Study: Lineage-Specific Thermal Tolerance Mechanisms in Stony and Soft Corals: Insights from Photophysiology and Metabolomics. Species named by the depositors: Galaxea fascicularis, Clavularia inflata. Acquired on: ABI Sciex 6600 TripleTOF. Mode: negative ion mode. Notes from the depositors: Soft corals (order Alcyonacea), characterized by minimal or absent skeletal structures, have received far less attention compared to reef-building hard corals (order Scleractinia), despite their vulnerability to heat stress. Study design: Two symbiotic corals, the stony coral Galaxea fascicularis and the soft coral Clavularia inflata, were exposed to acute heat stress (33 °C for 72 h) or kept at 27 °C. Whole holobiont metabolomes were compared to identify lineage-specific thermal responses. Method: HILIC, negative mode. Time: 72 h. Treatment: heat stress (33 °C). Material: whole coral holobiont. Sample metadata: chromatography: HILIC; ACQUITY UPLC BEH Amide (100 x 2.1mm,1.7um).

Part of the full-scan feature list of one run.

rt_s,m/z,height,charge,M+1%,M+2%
326,318.863,1.9e3,-,-,-
327,977.476,7.6e3,1,50,15
327,494.822,6.6e3,-,-,-
327,496.800,2.6e3,-,-,-
327,158.970,2.3e4,1,4,-
327,632.733,1.1e4,1,16,-
327,570.724,1.1e4,1,10,-
327,732.689,5.7e3,1,17,-
327,610.658,5.2e3,-,-,-
327,768.667,4.4e3,-,-,-
327,299.001,4.3e3,1,25,31
327,626.690,3.9e3,-,-,-
327,594.780,2.9e3,-,-,-
327,848.536,2.8e3,-,-,-
327,192.957,2.7e3,-,-,-
327,868.620,2.5e3,-,-,-
327,370.944,2.3e3,-,-,-
327,744.769,2.2e3,-,-,-
327,788.751,2.1e3,-,-,-
327,278.928,2.1e3,-,-,-
327,812.566,2.0e3,-,-,-
327,354.965,1.9e3,-,-,-
328,252.892,3.2e4,1,4,30
328,296.888,3.1e4,-,-,-
328,350.868,3.0e4,1,6,36
328,394.867,2.8e4,1,8,-
328,432.813,2.7e4,1,9,-
328,310.933,2.7e4,1,7,27
328,408.909,2.6e4,1,8,39
328,434.798,2.5e4,1,8,-
328,448.844,2.2e4,1,9,40
328,490.854,2.2e4,1,12,-
328,532.775,1.9e4,1,8,-
328,588.830,1.8e4,1,13,74
328,160.949,1.8e4,-,-,-
328,114.980,1.8e4,-,-,-
328,530.788,1.8e4,1,11,-
328,630.753,1.5e4,1,13,-
328,492.844,1.5e4,1,12,-
328,546.820,1.4e4,1,10,51
328,534.756,1.3e4,-,-,-
328,506.885,1.3e4,1,9,45
328,396.842,1.3e4,1,5,-
328,390.803,1.3e4,-,-,-
328,472.748,1.2e4,1,6,-
328,628.765,1.2e4,1,15,-
328,474.735,1.1e4,1,5,33
328,196.925,1.1e4,-,-,-
328,572.712,1.1e4,-,-,-
328,254.967,1.0e4,1,9,16
328,352.943,9.5e3,1,10,-
328,488.779,9.5e3,-,-,-
328,644.797,9.3e3,-,-,-
328,634.713,8.5e3,1,12,-
328,574.694,7.8e3,-,-,-
328,212.956,7.8e3,-,-,-
328,670.687,7.6e3,1,18,-
328,728.730,7.6e3,-,-,-
328,688.795,7.5e3,1,14,-
328,686.807,7.2e3,-,-,-
328,730.711,6.9e3,1,14,-
328,586.755,6.6e3,1,8,53
328,592.803,6.5e3,-,-,-
328,612.649,6.4e3,-,-,-
328,668.700,6.2e3,-,-,-
328,512.683,5.9e3,-,-,-
328,646.793,5.6e3,-,-,-
328,726.743,5.2e3,-,-,-
328,528.714,5.1e3,-,-,-
328,674.649,4.9e3,-,-,-
328,710.626,4.9e3,-,-,-
328,690.779,4.8e3,-,-,-
328,256.939,4.5e3,-,-,-
328,490.777,4.2e3,-,-,-
328,826.705,3.8e3,-,-,-
328,828.685,3.7e3,-,-,-
328,708.635,3.7e3,-,-,-
328,712.609,3.5e3,-,-,-
328,514.682,3.4e3,-,-,-
328,270.145,3.3e3,-,-,-
328,808.599,3.2e3,-,-,-
328,766.675,3.2e3,-,-,-
328,684.729,3.1e3,-,-,-
328,314.979,3.1e3,-,-,-
328,786.767,3.0e3,-,-,-
328,604.862,3.0e3,-,-,-
328,830.665,2.8e3,-,-,-
328,452.894,2.8e3,-,-,-
328,742.773,2.7e3,-,-,-
328,692.751,2.5e3,-,-,-
328,750.562,2.5e3,-,-,-
328,450.919,2.5e3,-,-,-
328,870.603,2.4e3,-,-,-
328,614.642,2.4e3,-,-,-
328,790.729,2.3e3,-,-,-
328,650.595,2.3e3,-,-,-
328,850.522,2.3e3,-,-,-
328,530.711,2.3e3,-,-,-
328,836.612,2.2e3,-,-,-
328,576.684,2.1e3,-,-,-
328,866.641,2.1e3,-,-,-
328,666.627,2.0e3,-,-,-
328,686.730,2.0e3,-,-,-
328,926.662,1.9e3,-,-,-
328,724.665,1.9e3,-,-,-
328,272.968,1.9e3,-,-,-
328,748.573,1.9e3,-,-,-
328,606.841,1.9e3,-,-,-
328,240.857,1.9e3,-,-,-
328,824.718,1.9e3,-,-,-
328,338.936,1.9e3,-,-,-
328,550.868,1.8e3,-,-,-
328,376.904,1.8e3,-,-,-
328,516.790,1.8e3,-,-,-
328,151.051,1.8e3,-,-,-
329,374.771,1.5e4,1,3,44
329,298.862,1.5e4,-,-,-
329,116.959,9.2e3,-,-,-
329,245.042,8.2e3,-,-,-
329,672.671,6.0e3,1,15,-
329,430.737,5.1e3,-,-,-
329,734.670,4.5e3,1,12,-
329,770.644,4.1e3,-,-,-
329,810.583,3.3e3,-,-,-
329,772.630,3.0e3,-,-,-
329,832.647,2.9e3,-,-,-
329,300.859,2.7e3,-,-,-
329,906.580,2.2e3,-,-,-
329,568.649,2.1e3,-,-,-
329,628.688,2.0e3,-,-,-
329,396.977,2.0e3,-,-,-
329,806.615,1.9e3,-,-,-
329,652.594,1.8e3,-,-,-
329,986.457,1.7e3,-,-,-
329,336.821,3.1e4,1,4,25
329,436.777,1.7e4,1,6,29
329,292.827,1.2e4,-,-,-
329,536.736,9.9e3,-,-,-
329,398.821,6.4e3,-,-,-
329,736.651,3.9e3,-,-,-
329,538.728,2.7e3,-,-,-
329,774.607,2.3e3,-,-,-
329,834.630,2.1e3,-,-,-
329,676.642,2.0e3,-,-,-
329,638.686,1.7e3,-,-,-
330,294.825,3.2e3,-,-,-
330,262.092,2.8e3,-,-,-
330,354.917,2.8e3,-,-,-
330,198.904,7.5e3,-,-,-
330,154.915,5.4e3,-,-,-
330,320.835,1.9e3,-,-,-
331,783.133,7.9e3,1,25,17
331,745.176,7.2e3,1,23,19
331,293.113,3.2e3,-,-,-
331,843.153,2.7e3,-,-,-
331,881.108,1.8e3,-,-,-
332,685.156,3.0e4,1,27,14
332,625.135,7.8e3,1,20,9
332,237.060,4.3e3,-,-,-
332,723.112,3.1e3,1,25,-
332,650.176,1.8e4,1,24,4
332,763.258,5.0e3,1,32,-
332,220.886,3.9e3,-,-,-
332,661.180,3.8e3,1,20,-
332,175.072,2.7e3,-,-,-
332,246.109,2.2e3,-,-,-
333,265.055,8.2e3,1,12,-
333,723.218,2.7e3,-,-,-
333,573.302,2.3e3,-,-,-
333,367.208,2.3e3,-,-,-
333,238.884,2.0e3,-,-,-
334,175.024,2.8e3,-,-,-
334,340.015,2.0e3,-,-,-
334,485.308,3.3e3,1,27,-
334,949.446,2.2e3,1,26,-
334,211.029,1.9e3,-,-,-
335,153.066,6.7e3,-,-,-
335,251.044,2.4e3,-,-,-
335,209.033,2.3e3,-,-,-
335,216.098,6.5e3,-,-,-
335,429.123,4.8e3,-,-,-
335,396.124,2.8e3,-,-,-
335,539.329,2.6e3,-,-,-
335,154.062,2.0e3,-,-,-
336,515.317,2.2e4,1,26,5
336,718.249,1.5e4,1,29,7
336,168.017,1.0e4,-,-,-
336,135.029,6.3e3,-,-,-
336,322.091,4.5e3,-,-,-
336,239.076,4.5e3,-,-,-
336,179.055,3.6e3,-,-,-
336,191.066,3.1e3,-,-,-
336,267.972,1.8e3,-,-,-
336,337.041,1.8e3,-,-,-
336,311.098,1.7e3,-,-,-
337,299.087,3.1e4,1,13,11
337,88.040,2.4e4,1,3,-
337,130.061,2.3e4,1,4,-
337,283.112,1.8e4,-,-,-
337,483.191,1.2e4,1,24,4
337,442.166,4.5e3,-,-,-
337,415.119,4.1e3,-,-,-
337,352.124,3.3e3,-,-,-
337,212.052,3.1e3,-,-,-
337,228.036,2.5e3,-,-,-
337,257.066,2.5e3,-,-,-
337,468.110,2.3e3,-,-,-
337,401.166,2.0e3,-,-,-
337,397.010,4.7e3,-,-,-
337,212.054,2.9e3,-,-,-
337,454.165,2.4e3,-,-,-
337,128.035,2.4e3,-,-,-
338,165.019,2.0e4,1,9,-
338,121.029,1.2e4,1,7,-
338,290.071,3.7e3,-,-,-
338,148.007,2.4e3,-,-,-
339,259.129,1.9e4,1,13,-
339,600.367,2.5e3,1,23,-
339,309.021,2.0e3,-,-,-
339,195.050,6.1e3,1,9,-
339,131.047,3.8e3,-,-,-
339,142.087,3.6e3,-,-,-
340,157.123,2.1e3,-,-,-
341,227.050,5.5e3,-,-,-
341,152.036,5.3e3,1,6,-
341,245.060,4.3e3,-,-,-
341,285.027,4.3e3,1,7,-
342,232.093,5.4e3,1,10,-
343,308.098,3.2e4,1,12,5
343,187.108,9.5e3,1,7,-
343,241.093,6.8e3,-,-,-
343,259.012,4.1e3,-,-,-
344,202.082,1.8e3,-,-,-
344,157.061,2.3e4,1,6,-
344,225.098,1.6e4,1,10,-
344,118.051,1.3e4,1,3,-
344,146.082,1.1e4,1,6,-
344,220.119,1.0e4,1,8,-
344,222.097,3.1e3,-,-,-
344,101.024,2.8e3,-,-,-
344,160.097,2.6e3,-,-,-
344,359.155,2.3e3,-,-,-
345,365.134,7.0e3,1,18,-
345,186.088,6.8e3,-,-,-
345,258.182,6.7e3,1,11,-
345,248.077,4.0e3,-,-,-
345,407.155,3.8e3,1,24,-
345,193.071,1.8e3,-,-,-
346,421.171,1.9e4,1,23,3
346,196.108,5.2e3,-,-,-
346,93.046,3.8e3,-,-,-
346,137.035,3.6e3,-,-,-
346,221.060,2.6e3,-,-,-
346,438.209,2.6e3,-,-,-
347,161.056,4.6e3,-,-,-
347,646.367,2.2e3,-,-,-
347,303.038,1.8e3,-,-,-
347,179.978,8.8e3,-,-,-
347,148.007,2.2e3,-,-,-
347,167.082,2.2e3,-,-,-
348,149.072,7.0e3,1,7,-
348,265.079,1.9e3,-,-,-
349,339.035,8.1e3,-,-,-
349,316.051,6.1e3,-,-,-
349,399.052,5.6e3,-,-,-
349,355.008,3.8e3,-,-,-
349,415.024,2.3e3,-,-,-
349,583.139,2.1e3,-,-,-
349,321.054,2.1e3,-,-,-
349,158.045,1.7e4,1,6,-
349,421.028,4.2e3,-,-,-
349,325.095,2.3e3,-,-,-
349,600.333,1.9e3,-,-,-
350,145.014,3.5e3,-,-,-
350,685.422,2.1e3,1,31,-
350,61.989,1.2e4,-,-,-
350,339.903,3.4e3,-,-,-
351,602.349,1.4e4,1,32,-
351,277.085,8.7e3,1,9,5
351,337.904,7.1e3,-,-,-
351,60.993,6.8e3,-,-,-
351,500.160,6.3e3,1,15,-
351,585.214,5.5e3,1,26,-
351,302.072,4.6e3,-,-,-
351,386.092,3.9e3,1,26,-
351,239.077,3.8e3,-,-,-
351,600.295,2.2e3,-,-,-
351,160.061,2.0e3,-,-,-
351,209.064,1.9e3,-,-,-
352,460.164,1.0e4,1,17,-
352,377.082,4.0e3,-,-,-
352,194.905,2.9e3,-,-,-
352,401.128,1.5e4,1,13,-
352,363.089,4.9e3,-,-,-
353,423.109,8.3e3,1,17,-
353,387.187,4.1e3,-,-,-
353,299.067,2.1e3,-,-,-
353,445.090,2.0e3,-,-,-
353,122.967,8.1e3,-,-,-
353,378.883,3.7e3,-,-,-
353,166.957,3.2e3,-,-,-
353,505.112,3.0e3,-,-,-
353,240.964,2.9e3,-,-,-
353,483.130,2.7e3,-,-,-
353,322.965,2.0e3,-,-,-
353,356.902,1.9e3,-,-,-
354,294.903,3.2e4,-,-,-
354,228.931,3.1e4,-,-,-
354,376.905,3.1e4,-,-,-
354,400.866,2.9e4,-,-,-
354,416.897,2.1e4,-,-,-
354,334.895,2.0e4,-,-,-
354,612.793,1.6e4,-,-,-
354,440.858,1.5e4,-,-,-
354,506.829,1.2e4,-,-,-
354,824.721,1.2e4,-,-,-
354,546.823,8.9e3,-,-,-
354,718.758,8.1e3,-,-,-
354,652.789,5.2e3,-,-,-
354,734.788,4.9e3,-,-,-
354,800.763,4.5e3,-,-,-
354,946.715,4.0e3,-,-,-
354,1094.691,3.8e3,-,-,-
354,1012.690,3.8e3,-,-,-
354,906.721,3.0e3,-,-,-
354,100.985,2.7e3,-,-,-
354,162.959,2.3e3,-,-,-
354,241.017,2.0e3,-,-,-
354,256.994,1.8e3,-,-,-
355,458.907,2.8e4,-,-,-
355,564.870,2.0e4,-,-,-
355,482.868,1.8e4,-,-,-
355,164.978,1.7e4,-,-,-
355,498.899,1.7e4,1,17,-
355,588.832,1.3e4,-,-,-
355,670.836,1.1e4,-,-,-
355,522.859,1.1e4,-,-,-
355,604.863,1.0e4,-,-,-
355,628.825,7.8e3,-,-,-
355,882.763,7.1e3,-,-,-
355,694.798,6.8e3,-,-,-
355,776.800,6.3e3,-,-,-
355,710.827,6.3e3,-,-,-
355,988.725,5.4e3,-,-,-
355,470.992,4.4e3,-,-,-
355,898.794,3.6e3,-,-,-
355,178.087,3.4e3,-,-,-
355,176.983,2.7e3,-,-,-
355,323.019,2.7e3,-,-,-
355,144.975,2.7e3,-,-,-
355,338.996,2.6e3,-,-,-
355,74.025,2.4e3,-,-,-
355,383.986,2.2e3,-,-,-
355,421.001,2.1e3,-,-,-
355,1110.717,1.7e3,-,-,-
355,646.874,2.2e4,-,-,-
355,580.902,1.9e4,1,39,-
355,686.865,1.3e4,-,-,-
355,752.840,1.2e4,-,-,-
355,834.841,1.0e4,-,-,-
355,76.970,1.0e4,-,-,-
355,517.950,1.0e4,-,-,-
355,858.802,6.1e3,-,-,-
355,940.802,6.0e3,-,-,-
355,260.090,5.3e3,-,-,-
355,299.005,4.9e3,-,-,-
355,634.897,4.7e3,-,-,-
355,547.991,4.1e3,-,-,-
355,792.829,4.0e3,-,-,-
355,635.003,3.6e3,-,-,-
355,343.994,3.4e3,-,-,-
355,486.971,3.2e3,-,-,-
355,465.990,3.0e3,-,-,-
355,1046.768,2.0e3,-,-,-
356,728.877,2.4e4,-,-,-
356,662.906,2.3e4,1,59,-
356,247.984,1.4e4,-,-,-
356,932.876,1.3e4,1,67,-
356,850.869,1.2e4,-,-,-
356,768.870,1.1e4,-,-,-
356,683.908,9.4e3,-,-,-
356,916.845,8.5e3,-,-,-
356,569.930,8.1e3,-,-,-
356,851.884,6.8e3,-,-,-
356,425.995,6.5e3,-,-,-
356,528.931,5.3e3,-,-,-
356,642.907,5.0e3,-,-,-
356,736.898,4.9e3,-,-,-
356,956.840,4.9e3,-,-,-
356,1022.805,4.4e3,-,-,-
356,568.972,4.0e3,-,-,-
356,327.999,4.0e3,-,-,-
356,675.893,3.7e3,-,-,-
356,695.964,3.6e3,-,-,-
356,613.962,2.8e3,-,-,-
357,826.910,3.1e4,-,-,-
357,892.884,3.0e4,-,-,-
357,744.908,2.6e4,-,-,-
357,810.879,2.5e4,-,-,-
357,712.932,2.0e4,-,-,-
